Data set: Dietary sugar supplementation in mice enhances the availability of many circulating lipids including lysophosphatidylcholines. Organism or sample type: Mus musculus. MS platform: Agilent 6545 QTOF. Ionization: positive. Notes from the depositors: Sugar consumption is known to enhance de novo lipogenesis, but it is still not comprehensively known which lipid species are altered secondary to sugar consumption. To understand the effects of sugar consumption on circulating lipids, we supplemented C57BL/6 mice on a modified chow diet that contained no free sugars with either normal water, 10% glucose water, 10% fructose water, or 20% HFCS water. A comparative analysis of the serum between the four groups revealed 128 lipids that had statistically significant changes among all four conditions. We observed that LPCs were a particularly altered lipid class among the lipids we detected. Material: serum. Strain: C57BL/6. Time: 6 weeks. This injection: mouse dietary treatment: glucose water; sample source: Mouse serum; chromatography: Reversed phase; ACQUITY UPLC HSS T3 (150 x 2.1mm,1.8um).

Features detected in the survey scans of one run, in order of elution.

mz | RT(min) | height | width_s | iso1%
615.5 | 6.47 | 3.3e2 | 11 | -
484.4 | 6.48 | 3.3e2 | 21 | -
214.9 | 6.49 | 3.7e2 | 15 | -
440.4 | 6.50 | 4.3e2 | 6 | -
528.4 | 6.50 | 2.8e2 | 14 | -
571.5 | 6.51 | 4.2e2 | 14 | -
453.4 | 6.52 | 7.0e2 | 7 | -
528.9 | 6.52 | 4.2e2 | 20 | -
892.5 | 6.52 | 3.3e2 | 22 | -
439.4 | 6.53 | 1.4e3 | 12 | -
748.8 | 6.54 | 8.7e2 | 9 | -
374.3 | 6.54 | 5.4e2 | 12 | -
543.3 | 6.55 | 2.5e2 | 5 | -
776.5 | 6.56 | 3.7e2 | 11 | -
257.3 | 6.56 | 3.6e2 | 11 | -
390.9 | 6.56 | 3.1e2 | 8 | -
570.5 | 6.56 | 1.2e3 | 14 | -
382.4 | 6.56 | 4.9e2 | 5 | -
434.8 | 6.56 | 3.7e2 | 7 | -
486.3 | 6.56 | 3.2e2 | 2 | -
526.4 | 6.57 | 1.1e3 | 8 | -
335.3 | 6.58 | 4.7e2 | 15 | -
716.4 | 6.60 | 5.4e2 | 135 | -
808.8 | 6.60 | 2.4e2 | 3 | -
1298.7 | 6.63 | 3.4e2 | 14 | -
327.2 | 6.64 | 3.1e2 | 5 | -
616.5 | 6.65 | 3.3e2 | 16 | -
836.8 | 6.65 | 2.9e2 | 9 | -
440.4 | 6.65 | 2.8e2 | 5 | -
526.4 | 6.66 | 1.2e3 | 7 | 35
572.4 | 6.67 | 4.0e2 | 9 | -
864.5 | 6.68 | 4.0e2 | 54 | -
748.8 | 6.70 | 9.9e2 | 11 | -
483.4 | 6.70 | 4.7e2 | 12 | -
936.6 | 6.70 | 3.0e2 | 6 | -
283.3 | 6.71 | 1.4e3 | 6 | -
588.8 | 6.71 | 4.4e2 | 7 | -
264.9 | 6.71 | 3.8e2 | 27 | -
184.1 | 6.71 | 7.1e2 | 7 | -
902.8 | 6.71 | 2.6e2 | 3 | -
425.2 | 6.72 | 2.9e2 | 5 | -
908.6 | 6.73 | 4.2e2 | 11 | -
293.3 | 6.74 | 1.1e3 | 7 | -
836.8 | 6.74 | 3.3e2 | 4 | -
820.5 | 6.75 | 3.7e2 | 18 | -
1012.7 | 6.75 | 3.0e2 | 15 | -
996.6 | 6.75 | 2.9e2 | 2 | -
484.4 | 6.76 | 3.8e2 | 6 | -
1342.7 | 6.77 | 3.2e2 | 22 | -
434.8 | 6.78 | 3.4e2 | 12 | -
521.3 | 6.78 | 3.0e2 | 5 | -
281.3 | 6.78 | 2.9e2 | 4 | -
936.6 | 6.78 | 2.9e2 | 3 | -
482.4 | 6.79 | 1.3e3 | 14 | -
214.9 | 6.79 | 3.9e2 | 8 | -
672.4 | 6.79 | 3.1e2 | 5 | -
321.2 | 6.80 | 9.0e2 | 7 | -
540.4 | 6.80 | 3.8e2 | 5 | -
390.9 | 6.82 | 3.2e2 | 6 | -
498.3 | 6.83 | 8.0e2 | 8 | -
908.6 | 6.83 | 3.1e2 | 3 | -
411.2 | 6.84 | 1.4e3 | 8 | 27
462.8 | 6.84 | 4.2e2 | 38 | -
512.3 | 6.85 | 4.7e2 | 8 | -
239.1 | 6.85 | 3.9e2 | 3 | -
439.4 | 6.85 | 3.8e2 | 5 | -
672.4 | 6.86 | 3.5e2 | 7 | -
748.8 | 6.87 | 9.0e2 | 13 | -
499.3 | 6.87 | 3.1e2 | 9 | -
1298.7 | 6.88 | 3.4e2 | 5 | -
776.5 | 6.88 | 3.1e2 | 11 | -
588.8 | 6.88 | 3.1e2 | 3 | -
908.6 | 6.89 | 3.2e2 | 4 | -
616.8 | 6.90 | 6.9e2 | 2 | -
1320.7 | 6.90 | 3.2e2 | 7 | -
412.9 | 6.91 | 4.7e2 | 65 | -
281.3 | 6.91 | 3.3e2 | 10 | -
820.5 | 6.94 | 3.2e2 | 7 | -
438.4 | 6.95 | 1.1e3 | 15 | -
307.3 | 6.98 | 4.1e2 | 6 | -
528.9 | 6.99 | 3.2e2 | 3 | -
610.8 | 7.01 | 3.4e2 | 23 | -
651.4 | 7.02 | 4.7e2 | 12 | -
284.3 | 7.02 | 2.7e2 | 3 | -
864.5 | 7.03 | 2.4e2 | 2 | -
588.8 | 7.05 | 3.2e2 | 14 | -
498.3 | 7.07 | 4.7e2 | 7 | -
484.4 | 7.07 | 4.1e2 | 12 | -
341.3 | 7.07 | 2.9e2 | 3 | -
482.3 | 7.08 | 8.7e2 | 5 | -
411.2 | 7.08 | 5.9e2 | 6 | -
650.4 | 7.09 | 1.0e3 | 14 | -
836.8 | 7.09 | 3.2e2 | 5 | -
1166.7 | 7.09 | 3.0e2 | 9 | -
1100.8 | 7.10 | 3.8e2 | 5 | -
572.4 | 7.10 | 3.2e2 | 6 | -
264.9 | 7.10 | 3.0e2 | 7 | -
394.4 | 7.11 | 5.8e2 | 13 | -
528.9 | 7.11 | 3.7e2 | 5 | -
864.5 | 7.12 | 3.5e2 | 8 | -
908.6 | 7.12 | 3.3e2 | 11 | -
748.8 | 7.13 | 9.3e2 | 18 | -
820.5 | 7.15 | 3.2e2 | 13 | -
936.6 | 7.15 | 2.8e2 | 6 | -
528.4 | 7.16 | 4.2e2 | 36 | -
892.5 | 7.19 | 3.1e2 | 19 | -
722.3 | 7.20 | 5.0e2 | 10 | -
546.4 | 7.21 | 1.1e3 | 7 | 29
184.1 | 7.21 | 4.0e2 | 6 | -
352.3 | 7.21 | 3.7e2 | 3 | -
528.9 | 7.22 | 3.4e2 | 6 | -
372.4 | 7.24 | 6.3e2 | 20 | -
1166.7 | 7.26 | 3.9e2 | 12 | -
616.5 | 7.26 | 2.9e2 | 5 | -
608.4 | 7.29 | 3.3e2 | 7 | -
214.9 | 7.29 | 3.2e2 | 11 | -
672.4 | 7.30 | 4.1e2 | 21 | -
264.9 | 7.32 | 3.8e2 | 6 | -
1100.8 | 7.33 | 2.7e2 | 5 | -
390.3 | 7.35 | 3.7e2 | 8 | -
892.5 | 7.36 | 3.9e2 | 41 | -
484.4 | 7.39 | 3.0e2 | 2 | -
678.5 | 7.39 | 2.8e2 | 6 | -
776.5 | 7.39 | 2.8e2 | 3 | -
628.5 | 7.40 | 4.5e2 | 4 | -
820.5 | 7.40 | 3.4e2 | 4 | -
864.5 | 7.41 | 3.4e2 | 10 | -
683.4 | 7.42 | 4.7e2 | 7 | -
672.5 | 7.43 | 3.8e2 | 15 | -
919.6 | 7.44 | 6.1e2 | 9 | -
847.5 | 7.44 | 2.7e2 | 3 | -
835.3 | 7.44 | 4.1e2 | 6 | -
752.4 | 7.45 | 1.4e3 | 8 | 55
741.4 | 7.45 | 4.2e2 | 7 | -
813.3 | 7.45 | 2.9e2 | 4 | -
710.4 | 7.46 | 1.1e3 | 7 | 50
628.5 | 7.46 | 6.2e2 | 8 | -
888.5 | 7.46 | 3.0e2 | 2 | -
918.6 | 7.47 | 1.0e3 | 7 | -
696.4 | 7.47 | 4.3e2 | 7 | -
677.3 | 7.47 | 3.3e2 | 5 | -
697.3 | 7.49 | 6.6e2 | 9 | -
1100.8 | 7.49 | 2.6e2 | 3 | -
564.6 | 7.49 | 2.7e2 | 3 | -
430.4 | 7.50 | 7.0e2 | 8 | -
848.5 | 7.50 | 5.1e2 | 302 | -
214.9 | 7.51 | 3.7e2 | 6 | -
412.9 | 7.51 | 3.6e2 | 13 | -
1166.7 | 7.52 | 2.7e2 | 5 | -
864.5 | 7.54 | 3.9e2 | 3 | -
341.3 | 7.54 | 3.4e2 | 6 | -
504.3 | 7.55 | 7.5e2 | 8 | -
680.3 | 7.55 | 4.7e2 | 5 | -
1100.8 | 7.55 | 2.8e2 | 3 | -
908.6 | 7.56 | 3.6e2 | 9 | -
616.5 | 7.56 | 3.1e2 | 8 | -
280.3 | 7.57 | 1.2e3 | 126 | 24
622.4 | 7.57 | 4.4e2 | 9 | -
1320.7 | 7.57 | 2.4e2 | 5 | -
354.3 | 7.58 | 4.5e2 | 3 | -
434.8 | 7.58 | 3.1e2 | 4 | -
610.8 | 7.61 | 3.6e2 | 17 | -
628.5 | 7.63 | 3.5e2 | 2 | -
1122.7 | 7.65 | 4.7e2 | 69 | -
660.5 | 7.65 | 2.9e2 | 4 | -
264.9 | 7.66 | 4.7e2 | 27 | -
792.8 | 7.67 | 6.9e2 | 32 | -
540.4 | 7.67 | 5.0e2 | 5 | -
660.8 | 7.67 | 2.8e2 | 5 | -
836.8 | 7.68 | 3.1e2 | 4 | -
214.9 | 7.68 | 2.5e2 | 4 | -
430.4 | 7.68 | 1.3e3 | 6 | 24
540.4 | 7.68 | 6.5e2 | 4 | -
748.8 | 7.70 | 7.8e2 | 42 | -
584.5 | 7.70 | 6.7e2 | 18 | -
804.5 | 7.70 | 3.8e2 | 28 | -
820.5 | 7.72 | 2.7e2 | 3 | -
634.4 | 7.72 | 2.7e2 | 3 | -
257.3 | 7.73 | 4.6e2 | 18 | -
354.3 | 7.73 | 3.5e2 | 7 | -
528.9 | 7.73 | 2.7e2 | 5 | -
1320.7 | 7.74 | 3.6e2 | 6 | -
672.4 | 7.76 | 3.4e2 | 3 | -
836.8 | 7.76 | 3.3e2 | 3 | -
610.8 | 7.78 | 3.1e2 | 4 | -
660.7 | 7.80 | 2.4e2 | 4 | -
473.4 | 7.82 | 3.2e2 | 5 | -
496.4 | 7.83 | 7.7e2 | 18 | -
990.7 | 7.83 | 4.8e2 | 137 | -
756.4 | 7.83 | 4.2e2 | 4 | -
283.3 | 7.85 | 1.4e3 | 3 | -
540.4 | 7.85 | 7.1e2 | 10 | -
484.4 | 7.86 | 3.9e2 | 33 | -
864.5 | 7.89 | 2.6e2 | 6 | -
434.8 | 7.90 | 3.7e2 | 3 | -
285.2 | 7.91 | 5.5e2 | 6 | -
716.4 | 7.92 | 3.2e2 | 10 | -
820.5 | 7.92 | 2.6e2 | 3 | -
672.4 | 7.92 | 3.4e2 | 9 | -
1100.8 | 7.92 | 2.4e2 | 4 | -
